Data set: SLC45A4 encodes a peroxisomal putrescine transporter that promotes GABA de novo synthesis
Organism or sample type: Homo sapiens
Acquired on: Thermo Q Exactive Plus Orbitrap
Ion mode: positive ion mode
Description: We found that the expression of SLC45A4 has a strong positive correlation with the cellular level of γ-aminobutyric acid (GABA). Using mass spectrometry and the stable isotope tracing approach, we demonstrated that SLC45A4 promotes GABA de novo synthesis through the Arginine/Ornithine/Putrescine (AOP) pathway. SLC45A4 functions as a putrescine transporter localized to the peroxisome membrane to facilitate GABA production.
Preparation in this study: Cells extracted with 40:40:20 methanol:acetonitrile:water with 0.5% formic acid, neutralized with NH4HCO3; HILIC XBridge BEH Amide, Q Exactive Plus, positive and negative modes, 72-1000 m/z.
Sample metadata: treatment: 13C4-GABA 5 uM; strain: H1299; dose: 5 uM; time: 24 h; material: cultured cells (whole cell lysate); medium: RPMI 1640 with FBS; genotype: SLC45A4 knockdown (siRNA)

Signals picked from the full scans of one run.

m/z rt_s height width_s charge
201.052 298 3.8e4 8 -
202.013 298 3.2e4 60 -
133.032 299 1.6e5 17 -
148.042 299 7.1e4 15 -
229.068 299 3.5e4 101 -
200.128 299 7.2e4 147 -
104.053 299 5.8e4 15 -
292.284 299 3.4e4 102 -
301.212 300 6.0e4 195 -
137.025 300 3.2e4 156 -
284.185 301 1.3e5 79 -
125.071 301 8.7e4 153 -
102.038 301 5.0e4 15 -
316.125 301 3.4e4 29 -
388.211 301 1.1e5 66 -
196.154 301 1.1e5 94 -
256.076 301 9.4e4 18 -
333.152 301 6.3e4 116 -
341.991 301 5.5e4 61 -
297.103 301 4.7e4 15 -
336.310 301 3.2e4 44 -
156.093 302 1.9e5 15 -
110.088 302 1.6e5 18 -
358.200 302 3.5e4 53 -
322.059 302 3.4e4 13 -
227.211 302 3.1e4 83 -
159.112 302 2.3e5 19 -
197.008 302 3.5e4 21 -
140.076 302 3.4e4 13 -
247.226 302 9.4e4 134 -
152.054 302 6.7e4 15 -
240.098 302 5.9e4 19 -
206.139 302 4.4e4 139 -
278.108 303 5.5e4 18 -
270.279 303 3.6e4 125 -
251.046 303 4.5e4 60 -
153.077 303 3.8e4 15 -
181.133 303 3.6e4 131 -
227.183 303 3.5e4 51 -
107.071 303 3.2e4 106 -
112.103 303 1.7e5 16 -
278.058 303 4.2e4 19 -
151.061 304 7.7e4 16 -
408.308 304 5.3e4 69 -
229.199 304 5.2e4 57 -
184.097 304 3.5e4 51 -
300.077 304 3.3e4 12 -
95.086 304 3.2e4 14 -
96.045 304 5.9e4 236 -
110.060 304 4.9e4 232 -
120.102 304 3.8e4 29 -
160.104 304 1.8e5 15 -
448.290 304 5.0e4 35 -
185.080 304 3.4e4 53 -
331.001 304 3.4e4 35 -
186.148 305 3.9e4 122 -
296.170 305 3.2e4 81 -
200.164 305 3.1e4 32 -
193.122 305 6.6e4 264 -
243.083 305 3.5e4 114 -
155.010 306 1.4e5 7 -
238.201 306 6.4e4 96 -
532.160 306 3.5e4 41 -
164.079 306 6.9e4 124 -
294.004 306 4.4e4 8 -
120.056 306 3.9e4 153 -
139.050 307 8.5e4 15 -
309.282 307 3.5e4 154 -
219.174 307 1.1e5 110 -
275.010 307 5.9e4 8 -
249.169 307 3.2e4 42 -
352.305 308 4.3e4 208 -
115.076 308 3.8e4 163 -
266.196 308 3.5e4 101 -
172.169 308 3.2e4 100 -
208.169 308 5.4e4 133 -
229.235 308 3.4e4 28 -
259.154 309 7.0e4 55 -
107.967 309 5.9e4 28 -
293.195 309 4.7e4 198 -
244.263 311 3.3e4 96 -
142.976 311 3.7e4 62 -
265.955 312 6.6e4 29 -
224.979 314 1.4e5 58 -
176.139 314 1.1e5 12 -
445.383 315 3.4e4 15 -
402.210 315 3.2e4 19 -
240.144 315 3.2e4 101 -
168.025 315 4.4e4 54 -
449.336 315 4.1e4 27 -
286.248 317 4.6e4 18 -
209.052 317 4.0e4 49 -
252.144 317 3.5e4 82 -
191.128 317 6.1e4 206 -
200.201 317 1.6e5 112 -
215.125 317 1.3e5 70 -
230.247 318 8.3e4 18 -
237.169 318 3.5e4 18 -
117.091 318 6.9e4 226 -
194.146 318 5.7e4 97 -
162.076 319 8.5e4 16 -
182.138 319 4.1e4 92 -
179.128 319 3.9e4 142 -
284.970 319 3.2e4 4 -
193.002 320 8.6e4 8 -
174.149 320 6.5e4 14 -
112.112 320 4.8e4 98 -
156.138 320 1.5e5 91 -
401.206 320 1.1e5 28 -
144.175 320 3.7e4 15 -
158.117 320 3.6e4 50 -
444.379 320 1.3e5 20 -
166.107 321 9.3e4 15 -
198.055 321 3.4e4 20 -
153.091 321 3.3e4 25 -
180.109 321 4.5e4 12 -
342.238 321 3.5e4 23 -
420.278 321 8.3e4 19 -
335.181 321 5.5e4 24 -
373.175 321 3.9e4 27 -
296.957 321 3.7e4 31 -
302.243 322 5.2e4 6 -
117.114 322 3.3e4 13 -
432.280 322 3.5e4 9 -
344.227 322 5.7e4 14 -
197.008 322 4.2e4 31 -
280.979 322 3.3e4 28 -
253.174 323 4.2e4 7 -
247.004 324 5.8e4 44 -
337.983 324 3.2e4 29 -
388.253 324 4.9e4 14 -
262.981 325 1.8e5 58 -
157.170 325 6.5e4 7 -
105.104 325 5.2e4 5 -
322.005 325 4.6e4 31 -
155.154 325 4.4e4 56 -
420.970 325 5.3e4 25 -
382.968 325 5.0e4 52 -
148.114 325 4.1e4 5 -
341.941 325 3.5e4 48 -
325.143 325 3.3e4 125 -
114.161 325 6.2e4 5 -
280.049 326 1.3e5 9 -
302.031 326 4.5e4 10 -
145.133 326 3.8e4 62 -
136.076 326 1.2e5 12 -
240.180 326 7.5e4 60 -
123.044 326 3.5e4 12 -
197.128 326 3.2e4 12 -
309.137 327 1.3e5 6 1
217.106 328 9.3e4 4 -
134.060 328 3.5e4 12 -
88.087 328 3.9e4 6 -
90.092 328 1.4e5 43 -
282.119 329 3.2e4 5 -
148.039 330 4.3e4 13 -
326.998 331 5.4e4 38 -
178.123 331 7.1e4 148 -
301.949 331 5.8e4 25 -
224.128 331 3.2e4 37 -
180.138 331 3.6e4 201 -
101.116 332 3.6e4 128 -
152.071 332 3.2e4 26 -
208.075 332 9.4e4 39 -
223.008 332 9.3e4 38 -
273.167 332 6.4e4 68 -
144.032 332 3.9e4 36 -
173.078 333 1.9e5 30 -
197.992 333 6.8e4 37 -
239.018 333 1.8e5 45 -
213.970 333 7.4e4 38 -
340.021 333 7.3e4 32 -
76.076 333 3.5e4 21 -
142.035 333 2.2e5 38 -
120.102 333 5.2e4 28 -
256.964 334 1.7e5 37 -
198.989 334 1.0e5 34 -
183.032 334 1.0e5 44 -
322.989 334 9.3e4 33 -
364.016 334 9.2e4 22 -
301.983 334 6.1e4 28 -
480.978 334 5.6e4 18 -
316.985 334 4.1e4 28 -
183.024 334 2.0e5 45 -
455.979 334 1.7e5 14 1
440.002 334 1.5e5 16 1
184.024 334 4.3e4 42 -
176.023 334 4.2e4 23 -
274.975 334 3.9e4 13 -
80.989 334 3.8e4 32 -
200.004 334 1.3e5 43 -
342.975 334 7.4e4 37 -
316.001 334 6.3e4 15 -
116.986 334 5.7e4 34 -
397.991 334 5.2e4 15 -
214.953 334 5.0e4 37 -
166.048 334 4.2e4 5 -
356.990 334 3.5e4 29 -
332.990 334 3.2e4 11 -
283.975 334 3.2e4 11 -
143.995 335 1.9e5 44 -
325.019 335 1.3e5 32 -
457.959 335 7.7e4 17 -
343.010 335 4.0e4 30 -
424.024 335 3.5e4 13 -
208.024 335 3.4e4 33 -
297.006 335 2.1e5 37 -
265.177 335 9.0e4 34 -
254.996 335 7.5e4 51 -
87.056 335 6.6e4 260 -
298.986 335 5.0e4 53 -
398.975 335 4.1e4 27 -
255.980 335 2.3e5 40 -
183.061 335 2.2e5 39 1
379.993 335 1.5e5 23 -
496.956 335 8.6e4 20 -
414.953 335 6.6e4 17 -
237.978 335 4.4e4 20 -
340.996 336 2.2e5 36 -
283.008 336 5.6e4 25 -
413.969 336 4.1e4 19 -
146.980 336 1.7e5 94 -
358.011 336 1.3e5 33 -
139.018 336 1.2e5 44 -
245.042 336 1.1e5 38 -
172.112 336 3.2e4 13 -
299.970 337 2.3e5 36 -
206.027 337 2.3e5 41 -
182.026 337 2.0e5 45 -
154.005 337 1.9e5 47 -
194.117 337 1.0e5 168 -
324.041 337 8.5e4 29 -
300.024 337 5.9e4 14 -
159.015 337 5.9e4 34 -
359.991 337 5.7e4 31 -
228.971 337 3.8e4 43 -
143.036 337 3.4e4 8 -
203.995 337 1.6e5 78 -
202.994 337 1.1e5 42 -
242.046 337 4.5e4 32 -
283.026 337 4.1e4 34 -
315.963 337 3.7e4 20 -
258.013 337 3.6e4 18 -
202.056 337 2.0e5 31 -
284.010 337 4.8e4 30 -
204.053 337 3.6e4 24 -
339.970 337 3.3e4 19 -
178.134 337 3.2e4 11 -
308.063 337 3.2e4 11 -
104.993 338 1.5e5 63 -
177.007 338 1.0e5 34 -
325.036 338 6.0e4 31 -
223.052 338 3.2e4 14 -
112.979 338 7.9e4 42 -
195.031 338 5.1e4 42 -
195.044 338 4.7e4 47 -
137.071 338 4.6e4 9 -
207.078 338 6.9e4 41 -
148.097 338 4.4e4 174 -
163.135 339 1.2e5 6 -
258.169 339 3.3e4 115 -
191.164 339 3.3e4 9 -
225.997 339 3.6e4 24 -
229.154 339 3.2e4 5 -
72.081 339 1.2e5 12 -
257.080 340 5.0e4 9 -
119.090 341 1.2e5 10 -
128.118 342 3.2e4 6 -
127.021 342 3.7e4 2 -
230.044 343 1.7e5 10 -
127.025 343 1.3e5 9 -
74.061 343 9.1e4 44 -
347.006 343 8.0e4 12 -
145.097 343 4.9e4 50 -
127.021 343 4.6e4 2 -
229.994 343 4.2e4 9 -
304.996 343 4.2e4 11 -
403.960 343 4.1e4 12 -
144.102 343 3.8e4 129 -
228.097 344 4.4e4 7 -
413.997 344 3.2e4 4 -
128.018 344 2.6e5 9 -
269.044 344 2.0e5 10 -
101.071 344 1.2e5 40 -
189.018 344 1.1e5 19 -
241.154 344 1.1e5 8 -
245.972 344 1.0e5 11 -
128.026 344 4.0e4 7 -
251.036 344 7.6e4 7 -
286.998 344 7.1e4 10 -
334.037 344 5.1e4 7 -
205.998 344 4.9e4 41 -
143.048 345 2.3e5 9 -
148.004 345 1.5e5 9 -
83.050 345 4.8e4 48 -
188.092 345 4.3e4 172 -
207.028 345 3.9e4 17 -
362.984 345 8.3e4 11 -
367.012 345 6.1e4 12 -
143.081 345 3.2e4 137 -
330.009 345 1.1e5 7 -
219.097 345 7.2e4 7 -
249.038 345 4.1e4 14 -
265.016 346 1.1e5 10 -
253.067 346 7.6e4 9 -
164.128 346 5.6e4 9 -
247.025 346 4.4e4 10 -
248.017 346 4.2e4 6 -
127.021 346 4.0e4 3 -
387.983 346 3.6e4 11 -
92.071 346 1.1e5 41 -
169.986 346 5.0e4 10 -
275.072 346 4.6e4 11 -
185.049 346 4.0e4 30 -
364.963 346 5.1e4 11 -
184.133 346 3.3e4 33 -
226.047 347 6.6e4 41 -
88.051 347 3.4e4 34 -
201.002 348 3.9e4 18 -
205.126 348 2.1e5 7 1
226.072 348 1.1e5 39 -
127.021 348 3.2e4 3 -
205.993 348 7.8e4 76 -
176.996 350 8.7e4 37 -
180.995 350 5.7e4 28 -
219.017 350 9.8e4 37 -
202.019 350 4.9e4 37 -
352.305 350 3.8e4 20 -
139.988 352 9.5e4 41 -
168.052 352 9.3e4 40 -
240.002 352 1.1e5 30 -
125.025 352 7.7e4 42 -
167.964 352 4.4e4 27 -
258.013 352 3.7e4 8 -
143.036 352 3.2e4 15 -
227.069 352 1.5e5 40 -
342.034 352 6.0e4 32 -
265.051 352 4.3e4 34 -
283.992 352 3.7e4 34 -
140.999 352 3.6e4 35 -
273.189 352 3.6e4 211 -
315.963 352 3.4e4 7 -
127.087 353 6.6e4 243 -
246.028 353 4.8e4 8 -
307.062 353 9.1e4 36 -
244.066 353 5.3e4 27 -
449.336 353 3.9e4 18 -
175.001 353 2.1e5 39 -
240.999 353 4.4e4 34 -
168.138 353 3.5e4 8 -
234.071 354 1.2e5 8 -
97.992 354 9.1e4 44 -
309.041 354 4.1e4 26 -
287.220 354 3.4e4 197 -
252.144 354 3.4e4 19 -
406.279 354 1.5e5 28 1
185.045 354 1.2e5 36 -
243.178 354 4.1e4 256 -
147.112 354 3.6e4 37 -
90.099 354 1.7e5 10 -
191.164 354 3.9e4 10 -
186.043 354 1.6e5 39 -
119.077 354 9.5e4 10 -
275.098 354 9.3e4 7 -
119.126 354 3.2e4 2 -
165.001 355 3.5e4 37 -
90.055 355 3.5e4 48 -
293.195 355 3.5e4 9 -
137.101 355 2.2e5 11 -
202.026 355 5.3e4 39 -
241.085 355 4.1e4 5 -
378.031 355 3.8e4 3 -
448.289 355 3.6e4 3 -
218.094 355 3.5e4 6 -
243.053 355 3.5e4 29 -
208.990 355 2.2e5 43 -
277.047 355 6.9e4 8 -
99.092 355 5.0e4 85 -
372.027 355 3.3e4 6 -
174.112 355 3.1e4 4 -
353.032 356 8.0e4 7 -
394.059 356 4.0e4 2 -
394.009 356 3.7e4 5 -
138.110 356 1.3e5 9 -
118.093 356 8.4e4 9 -
296.041 356 6.2e4 7 -
102.055 356 4.9e4 67 -
178.035 356 3.3e4 3 -
138.108 356 2.6e5 9 -
274.059 356 1.6e5 8 -
237.944 356 5.9e4 41 -
167.964 356 4.7e4 10 -
337.055 356 4.7e4 5 -
162.969 356 4.4e4 44 -
80.050 356 3.3e4 6 -
225.196 356 3.1e4 10 -
198.061 357 1.3e5 8 -
215.042 357 6.3e4 6 -
202.000 357 4.2e4 43 -
204.016 357 1.4e5 39 -
